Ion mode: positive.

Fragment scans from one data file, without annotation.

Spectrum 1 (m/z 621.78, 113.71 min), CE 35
331.16 (5), 414.37 (5), 415.25 (7), 449.62 (5), 450.49 (5), 466.89 (5), 486.63 (15), 487.38 (26), 505.19 (6), 509.04 (6), 510.80 (6), 545.02 (5), 553.82 (33), 554.45 (100), 556.84 (6), 559.12 (12), 560.24 (8), 562.29 (5), 603.28 (24), 604.23 (13), 610.30 (8), 612.44 (7)

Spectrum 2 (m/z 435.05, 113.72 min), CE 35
175.30 (4), 191.18 (8), 276.04 (4), 277.16 (7), 293.25 (6), 300.23 (36), 301.25 (8), 317.61 (6), 322.99 (17), 325.16 (6), 344.94 (4), 352.81 (5), 367.10 (100), 367.88 (51), 390.14 (7), 393.89 (16), 411.67 (10), 416.49 (19), 417.19 (91), 418.31 (5), 425.83 (8), 434.78 (9)

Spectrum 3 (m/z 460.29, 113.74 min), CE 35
174.99 (23), 252.85 (11), 255.01 (19), 276.11 (17), 279.98 (17), 309.97 (11), 325.18 (10), 372.09 (44), 387.29 (17), 393.14 (62), 397.06 (12), 402.15 (13), 403.08 (16), 415.13 (100), 418.60 (33), 442.01 (72), 443.16 (26), 445.28 (32), 447.12 (15), 449.27 (12), 451.68 (16), 460.01 (26)

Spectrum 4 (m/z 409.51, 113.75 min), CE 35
203.00 (11), 238.67 (15), 249.96 (12), 318.95 (35), 320.13 (11), 324.04 (11), 327.78 (16), 334.07 (10), 336.97 (24), 352.17 (14), 353.15 (100), 354.18 (26), 364.15 (18), 366.01 (12), 368.09 (26), 381.34 (10), 386.81 (10), 391.13 (40), 392.31 (16), 394.44 (17), 404.99 (10), 407.05 (12)

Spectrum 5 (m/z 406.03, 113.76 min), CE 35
237.05 (50), 252.80 (19), 254.29 (15), 254.89 (15), 319.46 (17), 334.33 (12), 342.12 (9), 345.89 (27), 348.31 (22), 350.18 (17), 362.05 (28), 363.11 (11), 364.13 (14), 364.99 (17), 377.75 (11), 388.08 (100), 389.18 (13), 390.96 (12), 396.20 (13), 397.12 (13), 398.84 (11), 405.91 (20)

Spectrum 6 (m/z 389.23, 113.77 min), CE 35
306.49 (3), 317.85 (2), 329.17 (2), 331.01 (9), 332.33 (50), 333.21 (100), 333.97 (2), 345.20 (6), 362.68 (3), 365.81 (3), 366.96 (2), 370.34 (3), 371.08 (4), 379.84 (5), 382.01 (2), 389.03 (3)

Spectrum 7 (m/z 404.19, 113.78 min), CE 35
250.96 (18), 268.33 (28), 273.81 (19), 285.40 (17), 309.81 (27), 330.91 (29), 344.27 (25), 345.51 (22), 348.07 (30), 359.69 (32), 360.94 (66), 376.17 (18), 377.87 (21), 385.73 (100), 386.69 (18), 387.40 (100), 389.02 (25), 392.57 (43), 395.01 (24), 396.98 (40), 399.49 (26), 404.39 (25)

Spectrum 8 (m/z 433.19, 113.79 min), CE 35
388.19 (18), 416.10 (100)

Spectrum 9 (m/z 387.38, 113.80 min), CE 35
331.25 (100)

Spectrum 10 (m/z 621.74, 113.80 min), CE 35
363.06 (6), 413.59 (7), 415.26 (6), 425.25 (6), 428.12 (13), 450.50 (7), 467.26 (6), 486.93 (45), 487.91 (5), 531.02 (8), 553.80 (43), 554.43 (100), 558.13 (6), 559.23 (8), 560.10 (6), 579.89 (6), 603.08 (17), 604.33 (11), 605.20 (7), 606.16 (8), 607.30 (10), 612.76 (7)

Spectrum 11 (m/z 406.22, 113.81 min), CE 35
235.84 (12), 237.01 (100), 252.96 (22), 254.78 (45), 295.26 (11), 328.87 (11), 331.40 (8), 335.19 (14), 342.32 (15), 346.26 (10), 347.24 (12), 361.20 (10), 362.07 (18), 363.19 (9), 363.99 (7), 364.87 (10), 379.19 (9), 388.18 (43), 390.59 (16), 396.92 (17), 398.89 (16), 406.06 (23)

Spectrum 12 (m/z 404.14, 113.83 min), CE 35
234.80 (48), 236.42 (30), 275.27 (29), 288.66 (33), 327.03 (31), 332.00 (36), 338.95 (30), 343.68 (27), 344.54 (27), 345.50 (33), 359.99 (53), 361.17 (74), 362.19 (34), 365.34 (35), 383.83 (87), 385.43 (100), 386.15 (49), 387.12 (93), 392.32 (73), 395.42 (34), 399.81 (37), 401.22 (38)

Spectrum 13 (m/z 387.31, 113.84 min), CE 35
331.08 (100)

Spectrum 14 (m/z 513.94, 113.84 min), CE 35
206.01 (36), 224.00 (24), 260.14 (23), 263.07 (28), 273.97 (34), 297.13 (66), 304.24 (28), 309.08 (74), 310.09 (46), 344.24 (100), 358.07 (34), 379.34 (24), 380.25 (25), 440.23 (25), 441.28 (30), 442.14 (32), 453.27 (69), 458.16 (27), 468.30 (61), 469.25 (25), 495.26 (38), 498.93 (22)

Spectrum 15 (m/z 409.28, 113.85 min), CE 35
252.94 (10), 264.58 (10), 269.07 (10), 289.06 (12), 305.40 (15), 318.87 (31), 328.90 (10), 335.20 (14), 336.36 (26), 345.04 (12), 353.05 (100), 353.81 (11), 363.18 (15), 365.14 (24), 366.03 (16), 368.08 (12), 380.90 (13), 389.17 (9), 390.13 (19), 391.10 (26), 393.20 (12), 409.04 (22)

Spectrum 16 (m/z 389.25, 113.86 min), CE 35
331.10 (4), 332.18 (33), 333.17 (100), 370.98 (3)

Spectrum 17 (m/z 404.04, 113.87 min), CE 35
234.98 (26), 287.69 (38), 317.45 (25), 332.95 (26), 336.98 (22), 343.55 (100), 347.03 (24), 359.39 (54), 361.22 (33), 365.22 (25), 367.37 (22), 376.82 (28), 379.22 (26), 380.24 (35), 385.33 (85), 386.20 (31), 387.42 (27), 388.26 (77), 392.63 (32), 394.69 (31), 398.36 (32), 401.88 (26)

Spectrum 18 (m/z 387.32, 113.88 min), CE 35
331.30 (100)

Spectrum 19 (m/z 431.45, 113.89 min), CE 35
209.00 (17), 310.95 (8), 318.88 (42), 320.84 (43), 341.09 (12), 343.07 (79), 358.39 (20), 360.22 (100), 360.97 (50), 363.05 (11), 363.79 (24), 371.03 (9), 375.09 (17), 388.24 (8), 389.44 (7), 403.20 (9), 407.69 (9), 413.16 (70), 415.07 (9), 417.09 (7), 421.82 (11), 431.82 (7)

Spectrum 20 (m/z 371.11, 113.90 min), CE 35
146.98 (22), 191.05 (49), 215.07 (22), 243.47 (20), 253.07 (19), 280.33 (29), 297.12 (29), 300.25 (29), 314.50 (20), 315.11 (74), 320.46 (32), 326.88 (63), 329.70 (34), 332.81 (24), 343.24 (34), 344.95 (32), 347.92 (23), 353.03 (100), 355.03 (71), 362.42 (52), 365.52 (26), 370.94 (99)

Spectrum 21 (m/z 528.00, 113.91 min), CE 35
322.89 (100), 333.42 (14), 340.69 (30), 348.30 (14), 354.36 (11), 372.14 (12), 392.95 (11), 394.13 (20), 434.23 (23), 442.27 (16), 451.51 (12), 457.29 (11), 458.02 (41), 459.24 (14), 460.74 (15), 467.20 (24), 468.34 (72), 469.64 (10), 471.36 (11), 485.08 (18), 485.92 (20), 509.39 (29)

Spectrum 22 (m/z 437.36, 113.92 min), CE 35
168.93 (2), 303.13 (100), 304.24 (9), 331.24 (2), 369.97 (3), 377.07 (4), 378.22 (3), 396.01 (3), 413.40 (2), 416.61 (3), 419.13 (6), 420.28 (3)

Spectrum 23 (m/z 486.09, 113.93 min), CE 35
237.00 (9), 254.81 (4), 280.96 (100), 291.11 (4), 298.19 (11), 298.92 (32), 306.09 (16), 323.79 (7), 329.95 (7), 340.10 (14), 354.14 (8), 358.10 (18), 375.80 (9), 408.50 (4), 409.21 (8), 410.12 (8), 425.18 (12), 430.12 (5), 440.24 (11), 458.04 (91), 468.20 (4), 471.03 (9)

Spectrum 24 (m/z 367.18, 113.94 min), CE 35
119.12 (30), 272.84 (24), 279.23 (22), 279.92 (28), 282.68 (30), 296.34 (31), 297.72 (40), 308.94 (19), 311.13 (44), 315.19 (26), 323.06 (59), 324.04 (20), 325.19 (41), 326.07 (37), 343.99 (59), 349.04 (47), 352.67 (18), 354.96 (23), 357.16 (21), 362.67 (22), 365.27 (19), 366.79 (100)

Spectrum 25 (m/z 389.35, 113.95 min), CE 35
331.09 (3), 332.18 (30), 333.12 (100)

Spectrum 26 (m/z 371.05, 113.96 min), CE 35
191.09 (40), 283.10 (19), 288.98 (18), 301.35 (15), 308.11 (23), 312.89 (22), 314.93 (84), 316.05 (23), 327.06 (33), 328.05 (33), 330.06 (20), 331.17 (15), 333.06 (18), 342.55 (16), 344.16 (17), 347.96 (26), 350.85 (15), 352.21 (37), 353.25 (59), 355.00 (93), 365.50 (14), 371.00 (100)

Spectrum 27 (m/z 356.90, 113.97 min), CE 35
267.64 (7), 274.91 (7), 283.25 (11), 285.02 (20), 286.16 (27), 287.05 (26), 297.09 (10), 300.07 (16), 301.04 (49), 312.87 (11), 314.93 (8), 328.38 (14), 330.69 (10), 331.81 (8), 339.05 (21), 347.10 (9), 349.15 (16), 350.03 (12), 350.96 (8), 351.71 (15), 355.27 (8), 356.83 (100)

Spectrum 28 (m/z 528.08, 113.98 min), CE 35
323.10 (100), 340.27 (16), 348.21 (10), 391.77 (10), 394.10 (25), 411.08 (10), 413.85 (17), 433.99 (22), 440.13 (18), 451.94 (40), 455.93 (12), 457.93 (39), 460.22 (10), 467.21 (13), 468.13 (85), 484.55 (12), 485.24 (11), 486.08 (10), 498.17 (11), 499.51 (28), 509.26 (21), 510.20 (12)

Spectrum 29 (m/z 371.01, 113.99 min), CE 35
191.11 (78), 226.96 (21), 253.08 (26), 296.42 (21), 300.95 (18), 309.13 (23), 310.30 (19), 312.21 (25), 314.09 (22), 315.08 (97), 325.62 (18), 326.88 (75), 328.15 (37), 330.99 (21), 333.04 (41), 344.95 (28), 346.93 (23), 352.19 (48), 353.15 (100), 355.24 (64), 368.96 (21), 371.03 (64)

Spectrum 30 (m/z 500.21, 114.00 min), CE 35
295.00 (100), 305.18 (4), 312.10 (8), 312.84 (15), 320.16 (12), 337.62 (2), 344.02 (6), 410.23 (3), 440.18 (10), 444.22 (2), 457.99 (16)

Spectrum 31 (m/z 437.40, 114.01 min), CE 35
243.08 (5), 259.09 (2), 303.16 (100), 304.07 (13), 363.28 (2), 369.44 (2), 370.18 (7), 377.21 (9), 395.83 (3), 413.89 (5), 419.23 (8)

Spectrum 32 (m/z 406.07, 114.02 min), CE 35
233.82 (19), 235.27 (17), 236.99 (100), 254.87 (25), 316.09 (15), 330.02 (18), 331.69 (20), 332.98 (24), 338.93 (15), 342.08 (18), 346.04 (17), 348.06 (26), 349.14 (16), 362.15 (29), 363.04 (19), 363.91 (19), 378.95 (14), 387.26 (24), 388.18 (68), 397.33 (14), 398.13 (16), 406.04 (33)

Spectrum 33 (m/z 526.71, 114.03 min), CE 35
321.04 (46), 338.45 (55), 391.98 (82), 398.12 (22), 406.32 (56), 417.26 (39), 422.93 (28), 432.29 (23), 440.10 (34), 449.24 (44), 450.01 (23), 454.10 (90), 458.29 (43), 461.89 (26), 466.34 (26), 469.86 (25), 485.25 (36), 497.87 (27), 508.28 (100), 509.20 (60), 513.04 (27), 517.17 (54)

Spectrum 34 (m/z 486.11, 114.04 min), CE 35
236.92 (8), 254.90 (3), 281.00 (87), 291.15 (3), 298.66 (41), 306.15 (14), 323.61 (8), 330.08 (6), 340.09 (14), 352.11 (3), 354.16 (6), 358.04 (18), 375.96 (7), 409.19 (10), 410.10 (8), 425.20 (11), 430.17 (6), 440.09 (8), 442.55 (3), 457.99 (100), 468.22 (3), 471.14 (6)

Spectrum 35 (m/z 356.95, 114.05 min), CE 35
227.17 (9), 230.11 (7), 267.97 (9), 270.64 (11), 281.14 (7), 285.08 (16), 286.07 (26), 286.90 (22), 292.94 (8), 296.86 (9), 297.98 (12), 300.00 (9), 301.16 (57), 313.04 (16), 329.08 (7), 330.04 (8), 333.87 (10), 336.00 (8), 338.02 (9), 339.01 (24), 350.02 (9), 356.81 (100)

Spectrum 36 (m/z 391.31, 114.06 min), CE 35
112.71 (4), 148.80 (100), 166.93 (17), 279.07 (29), 285.25 (4), 316.59 (5), 317.42 (4), 319.02 (5), 324.14 (8), 326.26 (4), 331.08 (7), 332.16 (4), 334.17 (5), 335.12 (17), 346.82 (11), 349.13 (4), 350.09 (10), 367.62 (7), 373.10 (20), 373.99 (7), 376.06 (5), 390.93 (9)

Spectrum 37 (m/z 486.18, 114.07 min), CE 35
237.07 (9), 254.75 (4), 280.97 (100), 291.00 (5), 298.61 (50), 306.10 (17), 323.95 (5), 330.05 (7), 340.18 (16), 354.03 (8), 357.93 (20), 376.06 (7), 392.07 (3), 409.08 (9), 410.24 (10), 425.18 (11), 430.08 (7), 440.18 (8), 442.65 (4), 458.07 (96), 468.26 (3), 471.13 (6)

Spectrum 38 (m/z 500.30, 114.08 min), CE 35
295.06 (100), 305.14 (3), 311.72 (3), 312.64 (21), 320.14 (12), 344.11 (4), 440.12 (10), 458.09 (11)

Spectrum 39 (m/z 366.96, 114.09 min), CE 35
118.84 (26), 231.13 (16), 234.61 (40), 263.64 (17), 279.02 (20), 279.96 (28), 291.97 (20), 297.73 (44), 300.07 (22), 308.98 (18), 311.01 (27), 321.55 (21), 322.92 (42), 323.87 (16), 326.13 (100), 340.45 (21), 343.13 (21), 343.88 (41), 348.11 (71), 349.22 (88), 355.49 (20), 366.81 (49)

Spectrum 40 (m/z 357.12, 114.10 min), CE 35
269.03 (9), 280.92 (10), 286.50 (15), 287.14 (19), 292.72 (8), 296.41 (7), 298.37 (9), 300.94 (73), 306.20 (8), 313.01 (32), 313.95 (9), 316.08 (15), 330.81 (10), 334.06 (9), 338.23 (7), 339.10 (36), 341.86 (12), 348.01 (11), 349.52 (11), 351.14 (8), 354.65 (13), 356.88 (100)

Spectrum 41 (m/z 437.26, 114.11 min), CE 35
243.23 (3), 259.12 (4), 303.12 (100), 304.08 (7), 331.16 (2), 362.93 (2), 370.16 (6), 372.90 (2), 374.98 (2), 377.21 (5), 378.16 (2), 396.05 (4), 413.95 (3), 416.48 (8), 419.19 (9), 420.11 (3), 427.83 (4), 430.83 (2)

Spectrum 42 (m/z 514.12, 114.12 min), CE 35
205.92 (45), 248.01 (32), 260.02 (31), 274.14 (45), 286.04 (23), 290.02 (24), 297.10 (59), 304.14 (20), 309.07 (100), 310.15 (25), 334.12 (48), 344.16 (50), 351.52 (22), 357.99 (37), 380.10 (70), 440.28 (27), 442.29 (41), 453.11 (25), 458.09 (21), 470.06 (24), 495.36 (25), 504.71 (23)

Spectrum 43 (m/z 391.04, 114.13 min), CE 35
148.82 (39), 166.82 (12), 263.23 (8), 278.96 (15), 298.17 (7), 316.98 (27), 323.53 (8), 324.45 (7), 331.04 (14), 333.29 (64), 334.13 (100), 335.15 (17), 347.16 (27), 349.51 (7), 362.30 (10), 365.89 (9), 367.88 (15), 372.40 (17), 373.26 (16), 382.56 (7), 383.29 (8), 390.80 (14)

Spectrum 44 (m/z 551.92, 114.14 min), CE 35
291.84 (25), 310.74 (25), 329.19 (23), 369.79 (28), 371.78 (22), 419.60 (32), 421.52 (24), 443.30 (22), 465.10 (24), 467.01 (38), 470.00 (35), 486.28 (28), 489.18 (35), 491.24 (39), 495.05 (29), 496.51 (46), 516.48 (24), 533.29 (64), 534.47 (100), 541.15 (34), 544.69 (37), 552.10 (31)

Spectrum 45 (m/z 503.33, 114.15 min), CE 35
280.97 (24), 297.00 (8), 298.87 (36), 347.14 (17), 357.03 (53), 358.57 (11), 369.36 (9), 386.02 (27), 386.99 (8), 413.30 (11), 415.16 (38), 440.39 (11), 441.11 (95), 442.19 (16), 443.20 (100), 447.17 (14), 458.06 (36), 459.13 (16), 460.96 (16), 484.64 (11), 485.36 (30), 486.23 (17)

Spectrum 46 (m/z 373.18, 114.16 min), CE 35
245.13 (15), 288.98 (15), 293.96 (17), 302.20 (18), 317.10 (100), 324.40 (37), 328.74 (46), 331.20 (16), 332.93 (18), 334.06 (43), 346.62 (17), 347.30 (17), 351.49 (20), 353.16 (22), 355.29 (25), 357.10 (19), 358.15 (25), 360.91 (24), 362.36 (30), 363.77 (24), 367.66 (41), 373.23 (36)

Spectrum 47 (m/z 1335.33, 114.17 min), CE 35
481.56 (10), 750.29 (22), 795.71 (11), 890.21 (25), 891.70 (16), 893.36 (14), 914.03 (12), 963.07 (10), 997.64 (34), 1073.22 (6), 1079.49 (27), 1125.90 (11), 1149.76 (9), 1224.95 (32), 1243.48 (24), 1253.85 (36), 1268.08 (41), 1317.42 (100), 1318.50 (75)

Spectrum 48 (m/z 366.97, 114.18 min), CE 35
191.02 (31), 243.64 (50), 279.79 (46), 292.98 (31), 296.55 (27), 297.73 (45), 310.82 (60), 311.79 (28), 322.28 (34), 323.41 (66), 324.17 (43), 325.24 (30), 326.06 (100), 343.20 (42), 343.98 (55), 348.21 (94), 349.15 (62), 356.96 (35), 357.93 (31), 359.59 (43), 364.46 (37), 366.98 (85)

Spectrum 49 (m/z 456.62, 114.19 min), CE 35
251.10 (38), 286.07 (29), 315.14 (68), 332.87 (46), 336.82 (98), 337.79 (36), 367.84 (27), 385.08 (33), 386.15 (36), 388.95 (40), 389.65 (100), 393.57 (29), 397.20 (31), 399.03 (34), 400.37 (80), 428.09 (60), 429.19 (32), 438.15 (79), 439.02 (81), 441.15 (100), 447.16 (42), 456.28 (53)

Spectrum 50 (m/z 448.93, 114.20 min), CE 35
269.69 (15), 275.14 (20), 310.30 (16), 311.38 (15), 322.77 (15), 333.18 (25), 366.63 (31), 377.29 (17), 391.19 (35), 406.52 (50), 407.99 (21), 420.47 (17), 423.05 (20), 430.08 (23), 430.69 (30), 431.41 (31), 432.27 (59), 433.31 (100), 434.29 (37), 439.80 (18), 441.44 (28), 449.18 (64)

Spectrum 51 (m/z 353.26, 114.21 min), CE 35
236.88 (15), 249.00 (12), 282.99 (13), 286.25 (15), 291.15 (10), 293.05 (10), 297.13 (23), 310.84 (13), 311.83 (51), 312.63 (16), 325.07 (11), 327.83 (13), 328.84 (17), 329.93 (100), 332.90 (21), 334.88 (28), 336.92 (59), 338.93 (17), 341.34 (34), 343.87 (10), 345.24 (10), 347.76 (21)

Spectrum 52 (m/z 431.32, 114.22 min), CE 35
209.00 (20), 319.01 (60), 321.03 (69), 341.19 (15), 343.11 (29), 357.00 (20), 358.16 (14), 358.95 (26), 360.17 (63), 360.92 (100), 363.67 (18), 366.45 (26), 371.14 (25), 387.15 (32), 390.21 (31), 412.50 (24), 413.21 (79), 414.49 (18), 417.05 (15), 418.28 (17), 422.34 (30), 424.42 (17)

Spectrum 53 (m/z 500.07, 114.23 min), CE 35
294.93 (100), 305.20 (3), 312.04 (5), 312.81 (19), 320.21 (11), 343.97 (5), 410.10 (3), 440.12 (10), 444.28 (3), 457.95 (20), 476.00 (8)

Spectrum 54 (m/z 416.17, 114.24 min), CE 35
118.90 (100), 119.96 (15), 126.84 (9), 133.03 (17), 243.97 (5), 247.13 (6), 261.73 (6), 277.00 (15), 279.34 (6), 295.15 (42), 296.17 (11), 300.17 (5), 331.26 (24), 332.26 (7), 344.67 (6), 345.83 (8), 357.03 (6), 357.98 (5), 392.95 (5), 397.56 (6), 398.26 (6), 415.92 (5)

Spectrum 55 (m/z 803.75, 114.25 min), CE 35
499.41 (20), 519.73 (24), 547.21 (21), 575.67 (22), 661.39 (21), 663.31 (20), 667.80 (40), 670.51 (38), 677.51 (23), 688.07 (21), 711.07 (42), 711.83 (48), 730.99 (55), 736.30 (34), 739.40 (39), 742.92 (62), 785.81 (100), 786.78 (69), 787.43 (25), 788.72 (65), 795.76 (25), 799.96 (26)

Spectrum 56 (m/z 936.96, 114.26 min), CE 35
446.85 (21), 554.62 (25), 640.94 (15), 669.12 (25), 720.00 (17), 758.50 (16), 793.55 (33), 795.40 (35), 803.49 (22), 807.03 (40), 813.14 (27), 846.38 (16), 849.72 (30), 873.78 (18), 892.53 (59), 917.60 (66), 918.55 (32), 919.51 (15), 920.50 (50), 921.21 (34), 922.13 (62), 923.51 (100)

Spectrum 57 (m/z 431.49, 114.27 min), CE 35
209.01 (8), 257.40 (5), 289.05 (7), 310.87 (5), 318.97 (42), 320.94 (100), 342.97 (17), 352.92 (6), 355.08 (6), 356.80 (6), 357.76 (6), 359.16 (13), 360.00 (15), 360.78 (70), 364.52 (6), 375.98 (8), 389.43 (9), 412.98 (22), 414.19 (11), 422.23 (11), 425.18 (9), 431.86 (7)

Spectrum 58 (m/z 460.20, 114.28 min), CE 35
238.61 (26), 254.78 (32), 298.00 (52), 328.75 (24), 330.37 (27), 333.13 (36), 335.01 (72), 345.33 (52), 346.14 (60), 357.21 (25), 372.34 (25), 381.92 (44), 413.53 (28), 414.97 (82), 415.89 (47), 417.35 (58), 422.67 (36), 434.32 (32), 442.06 (100), 445.33 (44), 449.95 (23), 458.53 (31)

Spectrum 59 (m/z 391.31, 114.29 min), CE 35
148.98 (100), 166.84 (36), 202.91 (12), 211.11 (15), 228.41 (13), 260.80 (24), 277.03 (11), 278.97 (54), 303.17 (12), 317.99 (12), 332.26 (12), 333.33 (26), 334.12 (17), 335.21 (57), 346.84 (30), 347.90 (26), 364.65 (33), 367.63 (22), 373.23 (24), 382.07 (20), 385.44 (17), 388.82 (17)

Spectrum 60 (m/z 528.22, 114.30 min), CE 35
276.80 (16), 294.74 (12), 323.11 (82), 334.09 (10), 340.50 (25), 348.17 (10), 355.36 (9), 372.06 (10), 394.10 (32), 420.29 (12), 434.18 (58), 440.31 (7), 451.98 (51), 456.11 (8), 457.27 (8), 458.16 (22), 459.01 (7), 468.01 (100), 499.10 (16), 499.79 (34), 509.98 (13), 517.19 (10)

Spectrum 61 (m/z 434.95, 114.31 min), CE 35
261.94 (7), 302.01 (6), 303.21 (4), 322.90 (13), 324.90 (5), 332.33 (5), 345.98 (5), 367.21 (17), 370.75 (5), 374.49 (6), 376.34 (4), 389.35 (12), 391.63 (5), 393.29 (8), 394.22 (8), 407.62 (5), 411.46 (17), 416.41 (33), 417.24 (100), 419.27 (8), 425.01 (4), 434.71 (10)

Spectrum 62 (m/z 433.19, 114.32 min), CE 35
184.99 (36), 277.40 (43), 318.67 (26), 321.02 (39), 323.05 (44), 351.76 (39), 359.66 (28), 361.16 (32), 362.89 (35), 369.76 (27), 374.53 (39), 377.28 (75), 388.27 (96), 389.92 (28), 405.12 (41), 406.60 (29), 415.04 (91), 416.28 (100), 419.14 (58), 421.49 (49), 424.94 (34), 432.79 (31)

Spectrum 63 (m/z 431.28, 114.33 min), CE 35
208.94 (13), 318.95 (31), 320.96 (100), 342.13 (25), 343.07 (33), 357.08 (20), 358.88 (20), 360.32 (35), 361.00 (75), 363.13 (31), 363.91 (21), 371.08 (30), 386.46 (14), 387.22 (29), 388.59 (24), 407.80 (25), 413.14 (84), 414.16 (12), 419.28 (15), 421.51 (15), 422.30 (15), 431.11 (24)
